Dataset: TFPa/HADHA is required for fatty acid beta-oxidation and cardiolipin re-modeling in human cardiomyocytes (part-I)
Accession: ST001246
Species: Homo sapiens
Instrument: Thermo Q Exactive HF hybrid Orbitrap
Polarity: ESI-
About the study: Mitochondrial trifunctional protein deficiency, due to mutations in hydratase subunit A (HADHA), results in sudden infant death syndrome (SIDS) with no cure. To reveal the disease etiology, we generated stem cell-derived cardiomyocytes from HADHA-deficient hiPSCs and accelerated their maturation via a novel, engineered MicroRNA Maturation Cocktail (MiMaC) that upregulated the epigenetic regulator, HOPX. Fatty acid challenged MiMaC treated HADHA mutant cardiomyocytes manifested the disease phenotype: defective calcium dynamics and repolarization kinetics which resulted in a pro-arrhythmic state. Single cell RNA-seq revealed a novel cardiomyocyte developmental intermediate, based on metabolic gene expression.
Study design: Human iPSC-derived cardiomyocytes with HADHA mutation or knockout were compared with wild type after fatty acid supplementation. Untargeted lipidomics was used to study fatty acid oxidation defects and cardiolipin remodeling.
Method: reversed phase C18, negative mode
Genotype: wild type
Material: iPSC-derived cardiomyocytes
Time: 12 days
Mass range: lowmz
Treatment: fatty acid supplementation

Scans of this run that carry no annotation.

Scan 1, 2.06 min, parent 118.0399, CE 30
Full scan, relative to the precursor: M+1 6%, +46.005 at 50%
masses: [89.1266, 91.0288, 100.9246, 105.0216, 115.1319, 118.0401]
heights: [926, 6433, 3773, 870, 911, 9999]

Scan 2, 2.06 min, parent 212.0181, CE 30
masses: [92.0493, 136.0427, 141.0005, 146.0966, 148.1122, 156.0114, 212.0142]
heights: [3025, 2194, 3540, 5054, 9999, 2318, 689]

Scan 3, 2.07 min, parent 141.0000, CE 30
masses: [110.3377, 114.0080, 122.2131, 127.4487, 131.4363]
heights: [8600, 9999, 7758, 7656, 8128]

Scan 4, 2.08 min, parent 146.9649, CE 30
masses: [123.4331, 128.8378]
heights: [9999, 9454]

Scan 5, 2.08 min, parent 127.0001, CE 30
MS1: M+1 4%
masses: [88.4899, 93.0945]
heights: [9999, 9345]

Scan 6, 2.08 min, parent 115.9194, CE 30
masses: [89.0133, 93.8564, 99.9243, 115.9195]
heights: [9999, 1303, 1591, 9345]

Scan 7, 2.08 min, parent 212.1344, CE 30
masses: [92.0494, 134.0266, 136.0427, 141.0005, 146.0966, 148.1122, 156.0115]
heights: [2922, 800, 2127, 3423, 5116, 9999, 2150]

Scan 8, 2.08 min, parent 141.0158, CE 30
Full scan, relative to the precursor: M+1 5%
masses: [81.0934, 114.0083, 141.0195]
heights: [4240, 6718, 9999]

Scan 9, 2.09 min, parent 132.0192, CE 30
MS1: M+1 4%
masses: [77.0134, 91.0294, 126.8361]
heights: [9999, 4727, 2755]

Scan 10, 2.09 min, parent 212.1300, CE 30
masses: [92.0493, 136.0426, 141.0004, 146.0965, 148.1122, 156.0116]
heights: [2754, 2268, 3034, 4580, 9999, 2069]

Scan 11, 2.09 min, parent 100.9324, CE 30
masses: [82.6968, 100.9324]
heights: [124, 9999]

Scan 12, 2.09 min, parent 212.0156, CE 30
masses: [92.0493, 136.0425, 141.0005, 146.0964, 148.1122, 156.0113]
heights: [3070, 2463, 2986, 4565, 9999, 2060]

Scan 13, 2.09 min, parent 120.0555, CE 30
masses: [92.9348, 93.0079, 120.0556]
heights: [456, 598, 9999]

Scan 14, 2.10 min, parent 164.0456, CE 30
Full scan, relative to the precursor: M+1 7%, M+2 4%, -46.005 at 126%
masses: [107.0235, 122.0348, 164.0457]
heights: [814, 9999, 4025]

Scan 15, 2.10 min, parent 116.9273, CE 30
masses: [90.0085, 99.9246, 116.9272]
heights: [312, 2341, 9999]

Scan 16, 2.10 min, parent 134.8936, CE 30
masses: [87.6508, 99.5402, 134.8936]
heights: [170, 152, 9999]

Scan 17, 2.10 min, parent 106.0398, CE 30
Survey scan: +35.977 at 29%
masses: [93.8898, 106.0399]
heights: [236, 9999]

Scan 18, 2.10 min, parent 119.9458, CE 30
masses: [80.6050]
heights: [9999]

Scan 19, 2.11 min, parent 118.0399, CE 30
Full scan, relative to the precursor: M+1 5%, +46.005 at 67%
masses: [77.0137, 91.0288, 100.9248, 118.0398]
heights: [984, 5535, 4611, 9999]

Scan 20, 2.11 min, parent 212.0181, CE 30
masses: [92.0493, 136.0427, 141.0006, 146.0965, 148.1122, 156.0114, 212.0147]
heights: [2775, 1892, 2655, 4259, 9999, 2072, 572]

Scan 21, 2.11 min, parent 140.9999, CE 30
masses: [76.9899, 114.0088, 115.0979]
heights: [8297, 9448, 9999]

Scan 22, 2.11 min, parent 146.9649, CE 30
masses: [100.7801, 102.5667]
heights: [9740, 9999]

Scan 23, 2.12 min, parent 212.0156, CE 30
masses: [92.0493, 134.0271, 136.0428, 141.0005, 146.0965, 148.1122, 156.0115, 212.0142]
heights: [2936, 553, 2106, 2793, 4196, 9999, 1948, 732]

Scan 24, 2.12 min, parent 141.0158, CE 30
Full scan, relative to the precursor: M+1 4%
masses: [141.0199, 141.0449]
heights: [9999, 5219]

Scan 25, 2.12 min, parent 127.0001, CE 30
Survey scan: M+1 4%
masses: [75.9542, 76.0870, 90.0270, 93.1132, 100.1259, 101.9151, 113.0421, 114.9528, 120.0564, 123.8552]
heights: [9233, 7905, 9314, 8553, 8094, 8159, 9163, 8202, 8801, 9999]

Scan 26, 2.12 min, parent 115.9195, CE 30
masses: [89.0133, 92.0918, 99.9248, 115.9196]
heights: [5951, 963, 1335, 9999]

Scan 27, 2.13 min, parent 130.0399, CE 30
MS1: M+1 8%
masses: [89.0132, 130.0398]
heights: [3559, 9999]

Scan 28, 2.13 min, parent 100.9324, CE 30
masses: [99.9246, 100.9323]
heights: [7304, 9999]

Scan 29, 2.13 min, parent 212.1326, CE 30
masses: [92.0493, 136.0427, 141.0005, 146.0965, 148.1122, 156.0114]
heights: [2803, 2340, 3290, 4607, 9999, 2086]

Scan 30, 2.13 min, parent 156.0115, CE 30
masses: [78.9718, 79.9798, 92.0493, 104.1440, 110.8631, 129.0446, 156.0115]
heights: [137, 120, 3503, 110, 106, 232, 9999]
